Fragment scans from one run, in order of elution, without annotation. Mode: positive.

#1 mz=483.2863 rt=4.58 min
very strong (50-100%): 215.1384
strong (20-50%): 183.1489 211.1426
medium (5-20%): 126.0556 195.1127 216.1404 230.1138 308.1957 391.2330 409.2419

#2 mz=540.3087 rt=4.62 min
very strong (50-100%): 200.1391 215.1388
medium (5-20%): 86.0981 141.1029 155.1179 183.1122 183.1500 211.1447 216.1418 308.1945

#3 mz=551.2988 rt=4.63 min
very strong (50-100%): 200.1387 229.1539 326.2057
strong (20-50%): 155.1173
medium (5-20%): 141.1020 183.1125 195.1140 215.1390 228.1329 327.2102

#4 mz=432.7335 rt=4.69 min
very strong (50-100%): 96.0807 146.0979 230.1113 243.1475 425.2164
strong (20-50%): 155.0812 213.0855 244.1526 271.1414 328.1648

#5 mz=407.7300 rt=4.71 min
very strong (50-100%): 114.0919 227.1754 244.1282 255.1681
strong (20-50%): 147.0764 169.1339 198.1123 212.1274 213.1585 216.1228

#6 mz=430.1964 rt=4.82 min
very strong (50-100%): 261.1255 287.1566 380.6624 381.1628
strong (20-50%): 226.1529 310.1549 310.6614 316.1428 330.1400 423.1934

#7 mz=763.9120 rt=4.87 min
very strong (50-100%): 215.1388
strong (20-50%): 173.1287 226.1198 340.1603 453.2435 663.8557
medium (5-20%): 217.1190 239.1744 312.1910 425.2466

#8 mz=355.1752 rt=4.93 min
very strong (50-100%): 171.1493 177.1019 243.1692 273.0858 297.1391 305.1590 318.1104 320.1406 346.6746 347.1693

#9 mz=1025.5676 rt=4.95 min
very strong (50-100%): 827.4298 1025.5668
strong (20-50%): 583.3234 781.4601 828.4321
medium (5-20%): 342.1804 455.2646 584.3260 782.4626 829.4329

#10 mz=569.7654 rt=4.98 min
very strong (50-100%): 136.0773 230.1118 525.2618 525.7549 526.2618
strong (20-50%): 120.0819 181.1342 226.1181 441.2161 441.7239

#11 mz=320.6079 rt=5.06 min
very strong (50-100%): 178.1327
strong (20-50%): 116.0724 149.1097 151.1221 172.0292 228.0972 251.0934 274.0956 274.1950 291.2171

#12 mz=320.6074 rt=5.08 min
very strong (50-100%): 178.1335
strong (20-50%): 116.0736 136.0810 151.1229 171.0417 172.1122 174.0422 179.1313 291.2149
medium (5-20%): 164.1224

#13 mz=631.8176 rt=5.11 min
very strong (50-100%): 230.1120
strong (20-50%): 183.1490 213.1239 337.2215
medium (5-20%): 155.0809 213.0866 217.1317 252.1321 365.2186 609.3412

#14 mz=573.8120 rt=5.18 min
very strong (50-100%): 171.1490 474.7422
strong (20-50%): 199.1072 199.1435 217.1326 245.1270 342.1802 344.1815 426.2160 475.2450

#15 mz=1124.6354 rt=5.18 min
very strong (50-100%): 781.4592 926.4969 927.5002 1124.6348
strong (20-50%): 583.3234 782.4616
medium (5-20%): 342.1803 344.1808 584.3259 928.5043

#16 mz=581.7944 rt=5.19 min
very strong (50-100%): 171.1492 227.1405 263.1387 360.1881 581.7901
strong (20-50%): 229.1528 482.7285 532.2567 532.7584 533.2590

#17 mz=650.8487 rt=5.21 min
very strong (50-100%): 230.1119
strong (20-50%): 173.1286 183.1494 201.1224
medium (5-20%): 217.1306 244.1255 245.1266 337.2179 365.2197 594.3208

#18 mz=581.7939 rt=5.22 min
very strong (50-100%): 183.1474 227.1423 229.1536 263.1348 360.1885
strong (20-50%): 98.0994 197.1626 244.1307 268.2001 458.7266

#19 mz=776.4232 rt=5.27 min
very strong (50-100%): 245.1130
strong (20-50%): 197.1279 230.1139 296.1951 583.3220 725.4188
medium (5-20%): 331.1619 472.2900 626.3474 707.4051

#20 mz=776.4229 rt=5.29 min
very strong (50-100%): 245.1144
strong (20-50%): 215.1389 216.1385 230.1118 244.1292 246.1168 296.1963 530.2911 583.3225 626.3477

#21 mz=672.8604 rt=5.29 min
very strong (50-100%): 169.1328 197.1270 199.1052 229.1544 245.1116
strong (20-50%): 217.1289 244.1275 298.1791 397.2426 473.2764

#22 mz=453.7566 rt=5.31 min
very strong (50-100%): 138.1282 230.1128 285.1959
strong (20-50%): 188.1429 313.1898
medium (5-20%): 133.0620 213.0868 252.1331 286.1989 370.2057

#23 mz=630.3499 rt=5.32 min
very strong (50-100%): 229.1538
strong (20-50%): 142.1240 227.1364 243.1694 253.1543 271.1639 360.1955 384.1909 402.2029
medium (5-20%): 254.1561

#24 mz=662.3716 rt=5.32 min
very strong (50-100%): 245.1144
strong (20-50%): 155.0794 183.1508 197.1274 209.0902 229.1513 230.1078 280.1676 326.2008 583.3166

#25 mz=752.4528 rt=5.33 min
very strong (50-100%): 230.1133 311.1956 424.2785
strong (20-50%): 283.2004 523.3459
medium (5-20%): 154.1604 312.1992 329.1807 425.2816 524.3512

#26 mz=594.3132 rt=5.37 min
very strong (50-100%): 245.1135
strong (20-50%): 342.1806 455.2635 583.3201
medium (5-20%): 120.0812 195.1125 217.1331 246.1170 343.1840 427.2697

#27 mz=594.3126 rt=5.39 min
very strong (50-100%): 245.1133
strong (20-50%): 120.0811 342.1787 455.2645 583.3235
medium (5-20%): 195.1122 217.1326 246.1170 427.2665 555.3259

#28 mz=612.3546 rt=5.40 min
very strong (50-100%): 171.1486 199.1080 199.1453 227.1005 342.1781 344.1827 583.3232
strong (20-50%): 217.1336 229.1180 245.1273

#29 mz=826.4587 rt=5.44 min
very strong (50-100%): 344.1801
strong (20-50%): 199.1055 227.1015 230.1140 269.1485 296.1964 345.1848 382.2321 583.3218 725.4174

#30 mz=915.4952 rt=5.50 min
very strong (50-100%): 383.2280
strong (20-50%): 229.1544 261.1598 289.1531 384.2314 627.3486
medium (5-20%): 286.1748 386.2049 628.3519 915.4932

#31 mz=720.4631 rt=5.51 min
very strong (50-100%): 244.1291 253.2283 281.2214
strong (20-50%): 169.1353 195.1121 197.1266 227.1032 245.1252 440.2521 477.3395

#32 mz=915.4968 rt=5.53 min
very strong (50-100%): 383.2277
strong (20-50%): 229.1531 261.1578 289.1535 384.2304 627.3487 915.4937
medium (5-20%): 217.1319 286.1755 386.2034

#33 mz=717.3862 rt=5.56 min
very strong (50-100%): 245.1135
strong (20-50%): 169.1317 244.1277 268.1945 310.1386 342.1807 381.2119 409.2076 508.2750 583.3236

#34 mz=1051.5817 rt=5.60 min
very strong (50-100%): 245.1125 583.3232 827.4272 828.4316
strong (20-50%): 342.1788 455.2632 584.3257 807.4714 1051.5850
medium (5-20%): 225.1579

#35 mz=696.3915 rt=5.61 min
very strong (50-100%): 200.1376 245.1143 583.3209
strong (20-50%): 217.1332 246.1208 308.1898 342.1834 360.1867 455.2648 472.2848

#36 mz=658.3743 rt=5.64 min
very strong (50-100%): 245.1116
strong (20-50%): 86.0995 181.0970 195.1137 342.1783 409.2413 455.2633 583.3273
medium (5-20%): 148.0612 472.2887

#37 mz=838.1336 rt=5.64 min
very strong (50-100%): 245.1138 821.4174
strong (20-50%): 199.1085 340.1583 342.1763 583.3215 620.3334 793.4230 822.4180 827.4270

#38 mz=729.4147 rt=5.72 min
very strong (50-100%): 200.1393 227.1007 342.1827 344.1813 455.2606 583.3204
strong (20-50%): 183.1097 199.1099 228.1334 229.1188

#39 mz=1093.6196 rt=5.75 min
very strong (50-100%): 227.1014 344.1808 583.3245 926.4935
strong (20-50%): 584.3389 585.3181 865.4707 927.4976 928.4929 1032.6055

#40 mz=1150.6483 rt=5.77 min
very strong (50-100%): 583.3220 926.4969
strong (20-50%): 455.2654 584.3250 807.4738 808.4778 927.4995 1150.6533
medium (5-20%): 344.1816 585.3265

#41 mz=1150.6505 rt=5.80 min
very strong (50-100%): 583.3221 926.4951 927.5006
strong (20-50%): 225.1588 342.1797 455.2638 472.2384 584.3266 807.4701 1150.6500

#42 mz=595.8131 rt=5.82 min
very strong (50-100%): 140.1439 204.1378 230.1109 303.2049
strong (20-50%): 141.1465 245.1340 304.2094 331.1972
medium (5-20%): 183.1505 263.1365

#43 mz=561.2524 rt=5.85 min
very strong (50-100%): 204.1375 229.1528 303.2047
strong (20-50%): 140.1412 441.2105 441.7161
medium (5-20%): 304.2089 394.1977 525.2590 561.2535

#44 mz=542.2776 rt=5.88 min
very strong (50-100%): 138.1283 188.1432 285.1947
strong (20-50%): 229.1561 286.2012
medium (5-20%): 136.0756 217.1315 283.1992 313.1888 444.2853

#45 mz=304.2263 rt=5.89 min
very strong (50-100%): 190.1562
strong (20-50%): 146.0994 204.1761 304.2258
medium (5-20%): 84.0435 118.0638 132.0854 146.0561 200.1080 228.1714

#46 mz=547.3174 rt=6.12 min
very strong (50-100%): 245.1145
strong (20-50%): 120.0814 140.1439 217.1315 239.2101 342.1812 427.2665 455.2637
medium (5-20%): 246.1187 472.2918

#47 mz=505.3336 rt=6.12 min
very strong (50-100%): 505.3330
medium (5-20%): 444.0309
weak (0-5%): 152.9779 211.1822 224.0354 245.2061 248.1613 301.2097 328.4010 447.2946

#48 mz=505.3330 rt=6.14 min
very strong (50-100%): 505.3340
weak (0-5%): 80.9507 98.0622 242.2066 369.0135 371.0746 399.2180 444.0377 489.1145 502.3275

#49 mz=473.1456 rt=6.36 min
very strong (50-100%): 409.1743 473.1461
strong (20-50%): 410.1777
medium (5-20%): 427.1793
weak (0-5%): 132.0857 145.0555 209.1462 271.2043 373.1494 432.3233

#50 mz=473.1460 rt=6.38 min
very strong (50-100%): 409.1718
strong (20-50%): 473.1452
medium (5-20%): 167.1465 181.0275 343.6651 410.1783 411.1722 414.2438 441.2692 471.1272

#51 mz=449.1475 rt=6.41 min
very strong (50-100%): 337.0225 393.0841
medium (5-20%): 107.0878 151.0185 175.0136 338.0233 339.0283 355.0291 394.0856 447.2899

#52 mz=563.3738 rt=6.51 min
very strong (50-100%): 563.3749
medium (5-20%): 193.1687 561.3354
weak (0-5%): 157.0866 217.1345 295.1716 333.2679 334.1104 337.1075 338.2253

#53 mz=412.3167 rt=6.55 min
very strong (50-100%): 154.1587
strong (20-50%): 253.2239 267.2408
medium (5-20%): 167.1260 179.0848 251.0760 299.2324 310.1490 335.3944 377.2247

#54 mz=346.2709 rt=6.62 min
very strong (50-100%): 232.2044 346.2729
medium (5-20%): 109.0802 131.0742 148.1036 200.1646 202.1650 225.1050 233.2065 233.2390

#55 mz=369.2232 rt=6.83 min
very strong (50-100%): 369.2210
medium (5-20%): 139.1130 142.9420 154.1258 221.7767 225.1287 226.0662 233.2662 253.1750 312.2283

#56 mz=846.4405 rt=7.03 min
very strong (50-100%): 119.0862 415.2100 437.1919
strong (20-50%): 135.0808 281.1367
medium (5-20%): 120.0891 147.0655 416.2138
weak (0-5%): 129.0567 438.1927

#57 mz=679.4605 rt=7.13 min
very strong (50-100%): 679.4594
medium (5-20%): 91.0733 433.2218 437.1928 438.1973 440.0508 644.6917
weak (0-5%): 89.0585 178.1098 295.7184

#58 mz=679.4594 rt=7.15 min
very strong (50-100%): 679.4589
medium (5-20%): 126.1298 136.1188 194.9966 241.8481 420.8244 437.1919 438.1879 446.7610 677.4550

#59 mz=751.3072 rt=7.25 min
very strong (50-100%): 337.1034 437.1908
strong (20-50%): 438.1917
medium (5-20%): 118.9718 338.1107 341.0573 437.2696 439.2016 530.8168 617.2517

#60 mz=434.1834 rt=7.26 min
very strong (50-100%): 119.0865 135.0804 303.1208
strong (20-50%): 107.0874 166.0391
medium (5-20%): 91.0565 120.0910 129.0558 173.0080 175.0415

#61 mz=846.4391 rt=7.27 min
very strong (50-100%): 437.1912
strong (20-50%): 119.0847
medium (5-20%): 120.0882 135.0811 233.0790 281.1383 298.8133 415.2101 416.2195 420.1843

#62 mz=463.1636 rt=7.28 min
very strong (50-100%): 351.0382 407.1007
strong (20-50%): 408.1025
medium (5-20%): 83.0517 159.0811 165.0301 177.0312 227.0474 275.0078 352.0417

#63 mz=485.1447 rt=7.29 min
very strong (50-100%): 485.1462
medium (5-20%): 107.0878 194.1535 235.0937 269.0774 293.0408 310.1487 390.8144 405.0301 426.3023

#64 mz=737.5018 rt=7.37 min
very strong (50-100%): 737.5015
medium (5-20%): 112.1155 117.0950 232.1320 259.2396 734.5185
weak (0-5%): 122.8648 224.0472 321.2354 555.8603

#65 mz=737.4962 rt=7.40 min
very strong (50-100%): 737.5001
strong (20-50%): 676.0045
medium (5-20%): 99.9910 142.9206 262.0737 371.1629 372.1632 437.1864 693.0283 713.5444

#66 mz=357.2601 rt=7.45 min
very strong (50-100%): 357.2604
medium (5-20%): 49.9377 128.0863 139.0122 145.0125 156.9970 162.0586 166.1560 256.9882 296.2852

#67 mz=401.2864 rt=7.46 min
very strong (50-100%): 401.2851
medium (5-20%): 95.0872 110.0769 122.0970 196.1210 296.2950 308.1671 318.2249 354.8623 399.2619

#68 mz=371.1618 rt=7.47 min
very strong (50-100%): 371.1603
medium (5-20%): 86.0970 100.9714 134.0003 140.1418 153.8175 161.0933 306.0315 306.9781 307.9995

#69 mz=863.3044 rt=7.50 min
very strong (50-100%): 242.2823 622.0297
medium (5-20%): 243.2869 371.1653 623.0321
weak (0-5%): 243.1141 249.1833 287.9452 409.2179 454.4368

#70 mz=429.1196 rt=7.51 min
very strong (50-100%): 371.1617
strong (20-50%): 372.1625 427.1370
medium (5-20%): 80.9525 111.0907 204.1028 282.0722 295.1990 371.2204 389.1798

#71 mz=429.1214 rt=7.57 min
very strong (50-100%): 371.1628
strong (20-50%): 372.1626
medium (5-20%): 97.0649 124.1152 130.0897 144.9311 255.0162 260.2907 373.1697 389.1781

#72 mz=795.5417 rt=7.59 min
very strong (50-100%): 795.5419
medium (5-20%): 117.0950 140.0618 198.9779 222.1084 230.2278 255.0573 380.9117 431.1126 615.7039

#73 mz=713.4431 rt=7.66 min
very strong (50-100%): 713.4441
medium (5-20%): 195.0049
weak (0-5%): 156.0742 278.2213 315.1825 371.2166 468.9680 513.0913 560.1669 692.4774

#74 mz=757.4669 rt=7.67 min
very strong (50-100%): 757.4689
medium (5-20%): 107.9660 147.0640 162.0510 173.0001 183.9619 288.0363 346.3718 553.8893 755.4729

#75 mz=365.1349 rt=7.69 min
very strong (50-100%): 365.1348
medium (5-20%): 95.0639 106.0495 111.0425 160.0303 229.1313 240.1784 275.2198 300.8890 346.2016

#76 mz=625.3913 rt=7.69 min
very strong (50-100%): 622.0286
strong (20-50%): 623.0300
medium (5-20%): 477.9881 540.0060 625.3914
weak (0-5%): 331.9534 393.9672 413.9777 475.9917 558.0181

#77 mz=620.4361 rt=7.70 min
very strong (50-100%): 540.0051
strong (20-50%): 393.9695 415.9709 475.9943 477.9896 558.0147
medium (5-20%): 331.9526 413.9764 455.9888 541.0084

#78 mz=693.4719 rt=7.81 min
very strong (50-100%): 693.4753
medium (5-20%): 89.0642 419.1844
weak (0-5%): 80.9490 116.9231 222.1441 245.1331 492.2120 523.4689 691.2719

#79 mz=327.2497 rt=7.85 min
very strong (50-100%): 327.2494
medium (5-20%): 186.2233
weak (0-5%): 133.0620 151.0979 165.1181 188.0667 212.0918 212.1295 218.1681 265.0752

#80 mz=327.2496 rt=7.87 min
very strong (50-100%): 327.2493
strong (20-50%): 186.2200
medium (5-20%): 162.1017 165.1122 171.0733 172.0889 185.0312 187.2271 215.1455 241.0666

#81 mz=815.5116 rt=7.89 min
very strong (50-100%): 815.5127
medium (5-20%): 291.2368
weak (0-5%): 165.0969 176.0754 177.1100 191.1022 360.1773 371.1593 375.2474 432.7173

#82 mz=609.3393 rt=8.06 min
very strong (50-100%): 609.3396
weak (0-5%): 149.1349 159.9700 322.2413 371.1669 373.1957 569.4932 607.3273 607.3377 607.4302

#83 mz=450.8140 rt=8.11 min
very strong (50-100%): 133.0849 437.2290
strong (20-50%): 89.0606 177.1104 178.1178 188.1060 221.1383 289.1661 331.1780 375.1987

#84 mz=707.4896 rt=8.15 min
very strong (50-100%): 707.4907
weak (0-5%): 109.1030 117.0532 133.0851 177.1139 186.9996 207.1138 222.1434 705.4919 705.6578

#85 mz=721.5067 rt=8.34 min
very strong (50-100%): 721.5070
weak (0-5%): 76.9347 135.0948 184.0767 195.0043 360.1961 430.0005 505.3157 534.9562 657.2703

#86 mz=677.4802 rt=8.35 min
very strong (50-100%): 677.4801
weak (0-5%): 51.0721 133.0876 134.0947 135.8661 409.1738 495.2625 551.3345 675.2787 675.6374

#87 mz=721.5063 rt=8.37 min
very strong (50-100%): 721.5071
medium (5-20%): 84.0891 98.9186 173.1545 184.0703 195.0014 400.8764 509.4554 511.4942 587.5575

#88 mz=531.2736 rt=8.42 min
very strong (50-100%): 119.0862
medium (5-20%): 91.0559 103.0557 120.0905 133.0632 135.0801 151.0784 263.1275
weak (0-5%): 264.1230 264.1503

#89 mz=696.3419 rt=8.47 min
very strong (50-100%): 581.2412 637.3046 659.2841
strong (20-50%): 393.0865 525.1821 582.2436 638.3008
medium (5-20%): 337.0185 693.3112 694.3149

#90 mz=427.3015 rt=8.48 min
very strong (50-100%): 427.3015
medium (5-20%): 123.1230 147.1207 328.0680 348.0858 356.1018 412.3115 425.2924
weak (0-5%): 160.9522 223.0191

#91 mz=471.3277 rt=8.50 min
very strong (50-100%): 471.3259
strong (20-50%): 422.4326
medium (5-20%): 79.9328 109.0996 155.0157 162.0536 189.0714 423.4424 425.3306 468.4488

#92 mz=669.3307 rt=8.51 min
very strong (50-100%): 181.0268 313.1191 369.1816 613.2685
strong (20-50%): 189.0315 370.1862 557.2053 614.2706 669.3327
medium (5-20%): 283.1102

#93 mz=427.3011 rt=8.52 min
very strong (50-100%): 427.2997
medium (5-20%): 106.0721 107.9681 119.0890 125.1006 134.0971 166.0127 229.0636 367.1224 390.2610

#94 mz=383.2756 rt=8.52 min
very strong (50-100%): 383.2764
medium (5-20%): 85.1002 145.9285 161.1313 165.1659 178.0940 293.0786 298.2126 339.2209 381.4361

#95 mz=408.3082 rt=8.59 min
very strong (50-100%): 250.1768
strong (20-50%): 178.1205
medium (5-20%): 94.0279 108.0417 136.0728 150.0904 164.1045 206.1514 251.1803 266.1723

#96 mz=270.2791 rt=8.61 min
very strong (50-100%): 270.2780
medium (5-20%): 68.9400 100.1165 108.0076 148.0869 151.0861 174.1031 211.0947 230.1376 242.2544

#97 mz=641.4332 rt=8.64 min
very strong (50-100%): 641.4317
medium (5-20%): 117.0909 371.2401
weak (0-5%): 165.0334 171.0143 234.1745 291.2154 389.2533 429.2806 563.3720

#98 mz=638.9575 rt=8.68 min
very strong (50-100%): 223.0602 241.0596 353.1806 393.0842 525.1906 581.2426
strong (20-50%): 165.0332 225.0415 299.0582 447.3006

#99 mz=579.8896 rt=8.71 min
very strong (50-100%): 87.0463
strong (20-50%): 115.0757 117.0911 203.1296 261.1717 381.2986 417.2503 475.2829 559.3611 559.8608

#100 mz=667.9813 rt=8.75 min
very strong (50-100%): 117.0926 175.1334 622.0303
strong (20-50%): 233.1731 389.2520 429.2839 487.3239 488.3295 563.3801
medium (5-20%): 623.0331

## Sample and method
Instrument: maxis
Study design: Untargeted metabolomics of two growth media, cation-adjusted Mueller-Hinton broth and RPMI, each with or without Staphylococcus aureus. The design compares culture against medium-only controls in each medium.
Preparation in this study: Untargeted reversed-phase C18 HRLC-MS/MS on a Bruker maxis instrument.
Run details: run type: medium control; medium: RPMI
Title: UCSD U01 iARM Preliminary Metabolomics Untargeted RP-C18
Keywords: UCSD U01
Accession: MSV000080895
